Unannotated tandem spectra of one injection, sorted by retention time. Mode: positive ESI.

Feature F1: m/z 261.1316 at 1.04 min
84.0419/4; 84.0819/4; 86.0973/8; 109.0643/6;
123.0799/7; 130.0495/9; 144.0826/4; 149.0090/4;
159.0914/16; 169.0861/8; 170.0593/12; 198.1122/8;
205.1162/5; 259.1126/6; 261.1302/100

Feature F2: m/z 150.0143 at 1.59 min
89.0403/5; 99.0035/6; 115.0542/100; 116.0615/47

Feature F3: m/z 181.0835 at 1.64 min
89.0381/5; 115.0542/52; 116.0618/47; 123.0793/11;
143.0724/6; 144.0568/100; 145.0596/15

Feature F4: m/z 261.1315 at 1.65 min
93.0702/5; 103.0551/11; 120.0807/100; 122.0707/6;
123.0822/10; 123.1202/5; 132.0825/9; 140.0698/5;
145.0817/6; 146.0596/9; 170.0592/7; 171.0945/6;
188.0710/23; 189.0684/8; 259.1143/13; 261.1303/50

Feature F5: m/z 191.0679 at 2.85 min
128.0499/48; 129.0538/6; 132.0441/20; 134.0608/8;
146.0601/100; 147.0608/6

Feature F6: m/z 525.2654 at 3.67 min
126.0539/4; 206.0813/5; 220.1059/6; 223.1075/10;
265.1283/5; 303.1440/4; 306.1444/22; 307.1285/11;
334.1385/4; 335.1216/4; 342.2127/4; 349.1501/21;
350.1491/6; 353.1342/4; 377.1438/12; 394.1742/5;
402.2004/6; 412.1819/52; 413.1839/11; 466.2187/4;
523.2696/4; 525.2650/100

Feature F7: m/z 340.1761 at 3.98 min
84.0802/25; 89.0576/18; 124.0747/39; 134.0977/23;
136.0754/100; 163.1095/23; 164.0686/94; 165.0754/42;
166.0835/20; 168.0982/28; 173.1268/20; 177.1095/19;
180.1016/68; 181.0854/19; 182.0831/22; 183.0626/37;
196.0953/23; 209.0754/36; 236.1105/18; 279.1136/22;
337.6699/44; 340.1725/35

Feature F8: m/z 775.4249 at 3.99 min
775.4246/100

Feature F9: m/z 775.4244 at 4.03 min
180.1006/1; 215.1397/1; 261.1558/1; 329.1499/1;
397.1819/1; 775.4243/100

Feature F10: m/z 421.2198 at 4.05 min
89.0599/4; 133.0852/4; 180.1009/4; 189.0433/3;
207.0540/5; 233.0692/5; 251.0789/3; 261.1271/3;
277.0937/3; 305.1554/5; 307.1054/2; 317.1570/4;
349.1807/5; 361.1806/6; 393.2090/7; 396.1980/7;
396.7006/5; 405.2063/6; 418.2114/28; 418.7135/26;
419.2137/8; 421.2198/100

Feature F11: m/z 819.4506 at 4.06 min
819.4505/100

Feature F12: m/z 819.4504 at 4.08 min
819.4494/100

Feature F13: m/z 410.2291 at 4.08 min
89.0581/58; 110.0693/18; 133.0857/58; 137.0578/16;
156.0768/26; 166.0865/17; 173.0767/21; 180.1018/32;
209.0758/19; 217.1069/20; 223.0925/21; 261.1289/29;
288.1252/24; 305.1552/31; 317.1574/23; 331.1799/17;
349.1801/72; 361.1836/42; 362.1859/16; 393.2065/100;
405.2070/55; 406.2084/18

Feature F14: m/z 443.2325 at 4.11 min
89.0594/3; 133.0844/3; 180.1002/2; 189.0411/2;
207.0550/2; 233.0678/3; 251.0783/2; 277.0939/3;
305.1541/3; 317.1535/2; 349.1815/4; 361.1814/3;
393.2076/5; 405.2063/4; 418.2116/6; 418.7122/2;
437.2332/4; 440.2243/24; 440.7249/20; 441.2267/6;
441.7275/2; 443.2319/100

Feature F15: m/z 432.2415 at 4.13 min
89.0597/87; 101.0594/13; 123.0405/13; 133.0850/51;
137.0560/14; 173.0779/14; 177.1108/16; 180.0998/23;
209.0762/22; 217.1021/19; 261.1278/29; 273.1283/16;
287.1425/13; 305.1554/75; 306.1562/17; 317.1548/32;
349.1800/100; 350.1819/19; 361.1781/63; 393.2067/86;
405.2051/69; 419.2220/12

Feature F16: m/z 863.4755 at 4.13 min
133.0832/1; 861.4540/1; 863.4752/100

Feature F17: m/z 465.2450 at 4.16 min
89.0588/2; 133.0842/3; 207.0522/1; 233.0734/3;
251.0796/1; 253.1375/1; 261.1279/1; 305.1533/3;
349.1815/4; 361.1808/1; 393.2062/4; 405.2050/2;
437.2320/3; 438.2365/1; 440.2225/3; 440.7251/2;
449.2324/4; 462.2366/24; 462.7378/18; 463.2394/6;
463.7400/1; 465.2445/100

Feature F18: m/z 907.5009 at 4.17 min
133.0869/1; 177.1117/1; 907.5009/100

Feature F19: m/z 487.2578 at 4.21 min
89.0592/2; 133.0841/2; 180.0998/2; 207.0530/1;
233.0720/2; 261.1308/1; 277.0944/1; 305.1537/2;
349.1818/3; 361.1778/2; 393.2048/3; 405.2038/2;
437.2292/4; 449.2319/2; 462.2340/3; 462.7362/2;
481.2574/2; 484.2483/18; 484.7501/11; 485.2517/5;
485.7515/1; 487.2570/100

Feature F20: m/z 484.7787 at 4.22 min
89.0592/100; 133.0850/65; 177.1112/28; 180.0993/37;
189.0408/22; 209.0765/21; 233.0678/32; 251.0774/20;
261.1285/33; 277.0952/27; 305.1542/40; 349.1791/68;
361.1790/33; 393.2052/71; 394.2091/22; 405.2086/42;
437.2325/65; 438.2348/27; 449.2334/65; 462.2363/55;
462.7415/28; 481.2571/61

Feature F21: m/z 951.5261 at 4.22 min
133.0844/1; 305.1866/1; 489.2257/1; 951.5255/100

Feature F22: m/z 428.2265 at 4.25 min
95.0841/8; 120.0781/10; 123.0417/10; 124.0749/9;
126.0912/9; 150.0938/9; 166.0891/9; 173.0751/15;
180.1017/43; 181.0818/11; 209.0773/24; 223.0922/13;
233.0670/10; 265.1001/8; 283.1104/12; 287.1158/8;
301.1173/57; 302.1356/27; 303.1364/23; 425.2159/14;
425.7197/8; 428.2274/100

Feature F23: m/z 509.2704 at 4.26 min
89.0595/2; 133.0856/2; 180.0989/1; 233.0676/1;
251.0791/1; 277.0924/1; 305.1539/1; 349.1780/2;
361.1796/1; 393.2057/3; 405.2040/1; 437.2323/3;
449.2328/2; 481.2593/2; 484.2479/2; 484.7493/1;
493.2563/2; 506.2618/13; 506.7632/10; 507.2632/3;
507.7683/1; 509.2703/100

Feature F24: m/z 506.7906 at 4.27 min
89.0591/100; 120.0800/29; 133.0837/72; 144.0759/23;
177.1102/34; 180.0996/35; 233.0701/46; 251.0800/23;
261.1268/31; 277.0954/32; 305.1540/56; 349.1782/65;
361.1803/30; 393.2061/90; 405.2053/56; 437.2328/96;
438.2325/24; 449.2333/75; 481.2601/77; 484.2483/79;
484.7483/41; 493.2579/60

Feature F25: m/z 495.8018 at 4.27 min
89.0590/95; 133.0842/84; 144.0758/21; 145.0848/20;
177.1109/44; 180.1010/45; 208.0923/13; 217.1023/20;
221.1350/13; 261.1298/32; 305.1537/48; 317.1573/18;
349.1794/73; 361.1812/17; 393.2043/85; 394.2110/13;
405.2058/45; 437.2311/100; 438.2351/26; 449.2338/63;
481.2575/90; 493.2585/64

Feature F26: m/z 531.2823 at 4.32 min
89.0591/3; 133.0837/2; 180.1003/2; 263.1363/1;
305.1527/1; 333.0574/1; 349.1812/1; 361.1783/1;
393.2050/2; 405.1992/2; 406.1946/1; 437.2335/2;
449.2349/1; 481.2576/2; 493.2531/1; 506.2612/1;
525.2783/1; 528.2728/10; 528.7746/7; 529.2779/4;
529.7768/1; 531.2819/100

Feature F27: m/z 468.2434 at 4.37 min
156.0750/7; 285.1550/6; 343.1609/17; 344.1687/100;
345.1716/25; 468.2422/11

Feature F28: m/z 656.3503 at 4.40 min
89.0581/3; 123.0397/1; 133.0846/3; 137.0581/1;
166.0851/1; 177.1099/1; 180.0982/3; 209.0756/1;
303.1645/1; 305.1500/1; 341.1507/2; 343.1599/2;
349.1811/1; 437.2335/1; 481.2572/2; 518.2426/1;
599.3102/1; 652.8335/2; 653.3392/10; 653.8430/7;
654.3424/3; 656.3497/100

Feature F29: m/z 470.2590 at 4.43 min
110.0691/8; 126.0894/6; 156.0745/12; 166.0840/12;
178.0839/5; 180.1000/11; 271.1388/4; 285.1555/14;
301.1513/15; 343.1596/18; 344.1694/100; 345.1761/93;
346.1799/17; 468.2435/8; 468.3015/6; 470.2592/35

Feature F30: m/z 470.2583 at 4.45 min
126.0897/4; 166.0844/8; 180.0991/5; 285.1560/4;
344.1681/10; 345.1768/100; 346.1794/24; 470.2590/56

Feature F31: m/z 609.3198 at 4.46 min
180.1001/7; 301.1502/10; 329.1449/5; 343.1612/20;
344.1689/38; 345.1739/8; 359.1564/15; 360.1609/8;
466.2288/29; 467.2339/22; 468.2423/100; 469.2467/26;
486.2516/4; 591.3100/8; 593.3245/65; 594.3288/16

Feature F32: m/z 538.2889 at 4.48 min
89.0583/2; 124.0753/1; 133.0840/2; 144.0750/1;
166.0878/1; 177.1098/3; 180.0986/4; 181.0798/1;
195.0949/1; 209.0756/1; 221.1342/1; 251.1241/2;
255.1162/1; 267.1137/1; 277.0978/1; 309.1617/1;
311.1412/1; 418.1935/1; 535.2778/4; 535.7796/2;
536.2840/2; 538.2883/100

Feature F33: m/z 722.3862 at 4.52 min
89.0581/15; 101.0595/3; 123.0402/4; 133.0837/20;
177.1104/10; 180.0997/3; 181.1015/4; 209.0735/3;
213.1186/3; 283.1700/3; 385.2084/3; 403.1933/6;
437.2299/4; 472.2029/6; 473.2111/8; 482.2613/3;
595.2700/3; 718.8749/8; 719.3794/14; 719.8820/4;
720.3680/5; 722.3855/100

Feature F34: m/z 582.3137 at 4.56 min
89.0583/3; 123.0422/1; 133.0836/3; 144.0749/2;
166.0854/1; 177.1090/2; 180.0990/3; 188.1008/1;
195.0944/1; 197.0776/1; 209.0750/1; 237.1051/1;
279.1216/1; 295.1124/1; 297.1235/1; 323.1372/1;
458.2234/1; 579.3069/3; 579.8087/1; 580.3041/1;
580.8014/1; 582.3142/100

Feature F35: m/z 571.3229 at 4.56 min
89.0582/100; 123.0386/12; 133.0837/95; 137.0566/11;
144.0748/28; 166.0865/23; 177.1095/49; 180.1000/26;
181.0833/12; 209.0752/15; 221.1344/22; 223.0913/12;
237.1065/10; 267.1179/12; 269.1317/11; 287.1444/14;
303.1670/10; 311.1420/11; 327.1293/10; 447.1226/14;
479.2392/19; 569.3059/10

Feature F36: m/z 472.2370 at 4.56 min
123.0400/7; 124.0728/10; 156.0740/5; 168.0624/6;
168.0994/7; 180.0994/100; 181.1021/14; 303.1664/13;
343.2082/6; 345.1411/22; 345.1756/21; 346.1436/7;
346.1799/4; 347.1548/18; 469.3001/5; 470.2573/10

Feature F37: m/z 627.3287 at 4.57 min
180.0983/30; 343.1633/10; 345.1430/13; 359.1537/28;
377.1656/100; 378.1709/15; 466.2289/38; 467.2302/43;
468.2346/24; 469.2456/9; 470.2332/11; 484.2356/20;
485.2333/8; 500.2323/26; 501.2421/10; 502.2477/56;
503.2477/23; 591.3150/9; 592.3122/14; 624.0250/24;
625.3010/11; 627.3255/12

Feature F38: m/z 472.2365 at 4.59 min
124.0739/4; 168.0631/10; 180.0993/100; 181.1028/12;
303.1657/15; 345.1401/9; 347.1556/18; 348.1585/4

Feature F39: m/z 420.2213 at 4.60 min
126.0894/7; 167.0683/4; 171.0315/5; 173.0564/13;
180.0993/13; 190.0596/6; 205.0812/15; 217.0819/6;
235.1171/6; 294.1342/7; 295.1401/100; 296.1421/21

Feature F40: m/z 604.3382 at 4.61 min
87.0423/12; 89.0577/84; 102.0650/31; 124.0801/24;
133.0841/100; 134.0878/16; 137.0561/15; 146.0917/18;
155.0988/16; 177.1091/53; 180.1004/32; 209.0746/14;
221.1349/13; 257.1601/12; 281.1309/13; 303.1631/17;
329.1536/13; 344.1667/13; 464.2128/13; 601.3114/18;
601.9832/16; 602.3220/13

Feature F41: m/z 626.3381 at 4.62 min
89.0583/2; 133.0841/3; 180.1003/4; 301.1491/6;
329.1464/2; 343.1609/7; 344.1666/20; 345.1691/4;
377.1662/4; 466.2257/11; 467.2327/8; 468.2412/49;
469.2456/15; 470.2478/3; 502.2447/2; 591.3094/3;
593.3239/32; 594.3265/11; 595.3290/3; 623.0209/9;
623.3276/4; 626.3384/100

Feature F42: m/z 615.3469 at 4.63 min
89.0587/29; 133.0839/46; 144.0744/18; 148.0704/16;
177.1101/22; 180.0995/26; 190.0808/18; 202.0806/45;
313.1474/26; 325.1470/51; 326.1504/17; 327.1621/17;
344.1671/18; 365.1414/62; 366.1501/87; 367.1569/27;
446.2361/15; 490.2238/100; 491.2295/95; 492.2385/66;
493.2387/21; 613.2901/35

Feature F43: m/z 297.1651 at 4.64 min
83.0840/14; 110.0585/18; 124.0734/22; 125.0813/14;
126.0895/25; 136.0737/24; 164.0673/30; 166.0820/7;
180.0997/12; 211.1196/46; 212.1252/16; 224.1321/7;
225.1343/23; 226.1390/10; 239.1517/7; 269.1255/15;
270.1317/19; 271.1394/16; 283.1417/19; 284.1472/9;
285.1552/100; 286.1573/17

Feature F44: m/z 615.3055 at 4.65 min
177.1102/4; 180.0980/6; 190.0811/9; 202.0801/23;
313.1473/12; 315.1623/9; 321.1549/5; 322.1588/4;
325.1471/15; 326.1517/4; 327.1601/7; 344.1649/8;
365.1412/26; 366.1479/26; 367.1531/13; 446.2332/4;
490.2233/37; 491.2301/33; 492.2385/31; 493.2394/8;
613.2912/12; 615.3049/100

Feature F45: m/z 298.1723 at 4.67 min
83.0844/47; 110.0579/11; 124.0726/27; 126.0890/59;
136.0732/11; 152.0677/15; 164.0692/14; 166.0834/61;
178.0835/16; 180.0987/26; 198.1126/10; 211.1191/31;
212.1265/35; 213.1344/23; 225.1350/24; 226.1399/12;
269.1221/10; 270.1300/20; 271.1389/25; 272.1469/27;
285.1544/100; 286.1582/23

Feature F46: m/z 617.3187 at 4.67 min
148.0704/16; 190.0801/26; 202.0800/48; 203.0839/8;
281.1568/9; 315.1617/25; 316.1666/6; 325.1454/8;
327.1617/25; 328.1654/6; 366.1471/9; 367.1562/25;
470.2554/9; 490.2217/8; 491.2288/8; 492.2378/79;
493.2401/27; 539.9984/9; 573.3307/6; 595.3385/7;
615.3024/27; 617.3187/100

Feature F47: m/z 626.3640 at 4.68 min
89.0584/14; 133.0832/20; 180.0985/22; 301.1492/26;
303.1633/20; 343.1575/28; 344.1677/40; 377.1660/43;
466.2252/39; 467.2277/15; 468.2414/100; 469.2457/31;
470.2522/19; 484.2355/23; 500.2291/15; 502.2448/56;
541.0000/16; 593.3222/58; 594.3247/28; 595.3386/21;
623.0203/69; 624.0209/21

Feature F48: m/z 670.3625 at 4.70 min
87.0430/2; 89.0577/6; 123.0389/2; 124.0761/3;
133.0850/13; 144.0735/3; 177.1088/5; 180.0983/4;
197.0727/2; 209.0749/3; 223.0905/2; 255.1111/2;
265.0991/2; 267.1133/2; 311.1427/2; 323.1436/2;
381.1801/2; 397.1727/2; 649.3198/2; 667.3235/5;
668.3248/3; 670.3630/100

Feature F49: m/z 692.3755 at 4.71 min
89.0583/2; 120.0787/1; 123.0386/1; 133.0833/3;
137.0569/1; 144.0742/1; 159.0887/1; 166.0877/2;
177.1101/2; 180.1008/2; 181.0775/1; 188.1022/1;
195.0951/1; 197.0760/1; 209.0750/1; 211.0894/1;
267.1151/1; 431.1778/1; 689.3654/2; 689.8735/2;
690.3674/1; 692.3760/100

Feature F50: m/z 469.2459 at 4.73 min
123.0387/31; 124.0752/25; 133.0820/37; 137.0572/18;
139.0049/22; 144.0729/24; 159.1133/22; 168.0984/28;
177.1073/28; 180.0984/78; 195.0950/18; 197.0725/24;
209.0734/34; 223.0904/32; 233.0632/24; 239.0858/19;
267.1139/41; 271.1999/20; 345.1357/62; 383.1259/18;
467.2415/72; 469.2450/100

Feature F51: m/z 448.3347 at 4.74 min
128.0685/17; 273.2167/4; 430.3241/100; 431.3275/32

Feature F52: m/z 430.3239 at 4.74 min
95.0843/2; 100.0734/3; 123.0407/2; 123.0788/1;
128.0676/23; 129.0704/1; 133.0978/2; 135.1178/1;
137.0554/1; 138.0875/1; 147.1138/3; 156.1000/1;
159.1128/1; 161.1288/3; 166.0840/1; 180.0988/4;
197.0732/1; 244.1376/2; 255.2055/4; 273.2160/3;
412.3158/2; 430.3245/100

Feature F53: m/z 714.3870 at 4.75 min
89.0574/3; 123.0391/2; 133.0830/4; 137.0550/3;
144.0748/4; 177.1088/3; 180.0979/4; 197.0745/2;
209.0761/3; 221.1332/2; 237.1024/2; 255.1124/2;
267.1174/2; 311.1406/2; 357.1415/2; 369.1871/2;
397.1751/3; 399.1923/2; 466.1998/2; 711.3818/4;
711.8762/3; 714.3865/100

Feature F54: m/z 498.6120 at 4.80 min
80.0528/13; 89.0583/100; 97.0644/12; 102.0658/14;
123.0391/14; 124.0787/24; 133.0832/79; 144.0733/24;
166.0847/19; 177.1086/73; 180.0970/32; 209.0749/16;
221.1344/16; 237.1027/18; 253.1348/13; 267.1161/23;
269.1309/19; 283.1088/18; 437.2312/18; 481.2542/22;
496.5843/22; 496.9174/13

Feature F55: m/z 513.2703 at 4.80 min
89.0582/11; 121.0625/6; 123.0404/9; 125.0182/6;
133.0831/15; 166.0829/6; 177.1077/11; 180.0973/16;
181.0797/11; 195.0956/10; 207.0498/6; 209.0759/10;
211.0918/6; 233.0643/10; 251.0825/6; 251.1187/8;
255.1135/7; 267.1141/18; 277.0915/6; 511.2661/50;
511.6014/28; 513.2724/100

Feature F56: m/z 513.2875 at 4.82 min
73.0267/16; 89.0578/94; 102.0658/23; 123.0387/17;
124.0769/34; 133.0837/100; 144.0738/37; 146.0886/16;
166.0871/25; 177.1082/42; 180.0988/25; 181.0807/21;
237.1059/16; 267.1157/21; 301.1502/26; 305.1536/14;
309.1241/17; 393.2022/22; 413.2589/16; 481.2573/16;
511.2566/20; 511.6008/26

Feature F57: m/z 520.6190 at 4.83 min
89.0584/76; 102.0655/15; 123.0385/13; 124.0764/18;
133.0831/100; 134.0866/9; 144.0744/34; 164.0679/9;
166.0867/18; 174.0706/10; 177.1083/38; 180.0991/34;
188.0976/11; 195.0955/11; 209.0741/13; 221.1341/18;
267.1133/14; 271.1117/13; 277.0934/10; 293.1668/10;
295.1100/10; 295.1466/19

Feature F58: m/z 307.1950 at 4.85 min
83.0837/5; 122.0941/79; 123.0977/6; 126.0893/8;
164.1037/18; 180.0982/8; 182.1137/100; 183.1169/8;
247.1758/20

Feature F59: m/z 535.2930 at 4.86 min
89.0575/42; 123.0397/27; 123.0792/18; 124.0782/14;
133.0843/100; 137.0556/23; 144.0741/25; 166.0849/24;
174.0676/13; 175.0920/11; 177.1077/83; 180.0989/39;
181.0813/17; 199.0893/11; 221.1310/21; 249.1051/14;
251.1205/11; 255.1121/12; 269.1322/17; 271.1094/12;
295.1478/13; 533.2487/11

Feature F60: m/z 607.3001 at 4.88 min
124.0727/5; 180.0982/100; 181.1012/10; 301.1490/16;
303.1639/54; 304.1671/10; 317.1438/5

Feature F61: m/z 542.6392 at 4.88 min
89.0583/93; 102.0662/18; 123.0388/20; 124.0763/17;
133.0836/100; 144.0730/26; 168.1025/16; 177.1093/43;
180.0981/32; 195.0964/17; 209.0743/29; 223.0911/20;
237.1043/16; 272.1500/36; 295.1077/17; 297.1559/41;
298.1596/72; 311.1420/16; 420.2191/34; 422.2410/23;
437.2251/17; 540.6190/25

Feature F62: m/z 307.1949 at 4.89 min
95.0842/8; 120.0781/7; 121.0940/11; 122.0948/77;
123.0399/7; 123.0774/12; 123.0970/7; 126.0874/14;
136.1092/8; 138.0897/12; 139.0038/10; 164.0695/13;
164.1033/16; 180.0989/36; 181.1014/6; 182.1134/100;
183.1172/8; 247.1760/13; 249.1050/7; 251.0838/5;
251.1186/8; 305.1489/19

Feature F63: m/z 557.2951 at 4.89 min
89.0587/42; 102.0657/23; 123.0383/9; 124.0808/10;
133.0837/66; 144.0749/23; 146.0893/10; 166.0858/17;
168.1031/10; 177.1094/33; 180.0985/11; 209.0738/16;
255.1141/10; 283.1123/10; 295.1436/11; 393.1979/12;
419.2124/8; 437.2254/10; 481.2555/8; 555.2903/35;
555.6251/19; 557.2964/100

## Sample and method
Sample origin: Homo sapiens
MS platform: maXis
Sample: material: feces (swab extract); extract: 90% ethanol, resuspended in 50% methanol; method: C18 RP-UHPLC, positive ESI, Bruker maXis Impact HD
Study: feeding study
